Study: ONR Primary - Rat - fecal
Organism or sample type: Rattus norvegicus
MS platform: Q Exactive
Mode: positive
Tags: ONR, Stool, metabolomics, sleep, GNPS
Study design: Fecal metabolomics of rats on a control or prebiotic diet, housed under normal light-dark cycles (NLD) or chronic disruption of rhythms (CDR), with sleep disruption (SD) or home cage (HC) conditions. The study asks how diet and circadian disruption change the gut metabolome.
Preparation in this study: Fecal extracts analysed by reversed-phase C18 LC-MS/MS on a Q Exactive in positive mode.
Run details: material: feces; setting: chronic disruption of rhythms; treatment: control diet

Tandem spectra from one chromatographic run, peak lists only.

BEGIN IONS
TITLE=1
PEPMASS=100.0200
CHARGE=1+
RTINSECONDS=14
56.9653 106
58.9539 141
58.9983 562
77.0086 397
82.0139 999
83.0145 45
95.0190 69
END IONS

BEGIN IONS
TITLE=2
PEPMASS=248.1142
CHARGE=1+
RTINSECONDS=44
78.9569 17
79.0268 17
84.9599 156
85.9557 22
86.0096 16
118.1537 19
125.0885 16
174.9007 79
192.9106 192
210.9215 38
220.9052 24
222.0070 22
224.9274 36
230.1045 173
248.1147 999
END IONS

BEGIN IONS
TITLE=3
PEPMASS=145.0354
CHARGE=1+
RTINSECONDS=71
84.9600 999
97.0079 41
102.9706 173
120.9811 52
121.9665 124
122.0195 719
END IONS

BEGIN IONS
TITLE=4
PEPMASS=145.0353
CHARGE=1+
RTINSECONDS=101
84.9599 999
85.9634 33
97.0078 41
102.9705 164
120.9810 55
121.9664 68
122.0194 571
END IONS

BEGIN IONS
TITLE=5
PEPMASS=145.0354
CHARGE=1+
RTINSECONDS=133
56.9653 36
84.9599 999
97.0079 51
102.9704 169
121.9663 194
122.0194 824
END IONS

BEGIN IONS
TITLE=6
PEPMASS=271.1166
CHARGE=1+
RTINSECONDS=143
70.0655 51
80.8939 39
84.9600 92
127.9787 49
174.9000 64
187.9923 56
192.9113 86
202.2172 49
222.0445 57
248.0237 246
248.9018 102
266.0338 176
271.1168 999
END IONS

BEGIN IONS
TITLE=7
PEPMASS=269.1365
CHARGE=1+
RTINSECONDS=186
56.8920 46
65.0802 52
88.1108 56
231.9183 65
233.1188 81
252.1611 134
269.1364 999
END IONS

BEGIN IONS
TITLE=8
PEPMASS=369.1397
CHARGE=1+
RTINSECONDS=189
120.0396 76
182.0552 75
182.0807 104
182.1746 75
194.0812 136
212.0927 83
226.0457 999
369.1388 715
END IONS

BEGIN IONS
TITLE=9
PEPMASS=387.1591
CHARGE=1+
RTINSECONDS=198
63.0525 50
96.0560 383
180.1023 999
227.1176 65
END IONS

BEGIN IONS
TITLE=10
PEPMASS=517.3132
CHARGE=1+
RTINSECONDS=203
54.8955 17
91.9115 20
95.0855 17
117.0224 24
328.7379 22
358.1736 21
409.2738 146
410.2785 121
427.2852 126
428.2868 43
445.2963 37
499.3060 30
517.3194 999
END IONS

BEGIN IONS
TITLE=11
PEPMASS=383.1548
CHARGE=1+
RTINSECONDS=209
147.0446 238
150.9011 156
152.8254 132
180.1024 163
226.0455 560
258.8878 143
276.7246 151
307.1436 137
356.7041 149
365.1991 167
383.1560 999
END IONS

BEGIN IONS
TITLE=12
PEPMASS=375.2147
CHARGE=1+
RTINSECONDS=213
87.0574 60
153.0371 62
357.2041 999
375.2115 665
END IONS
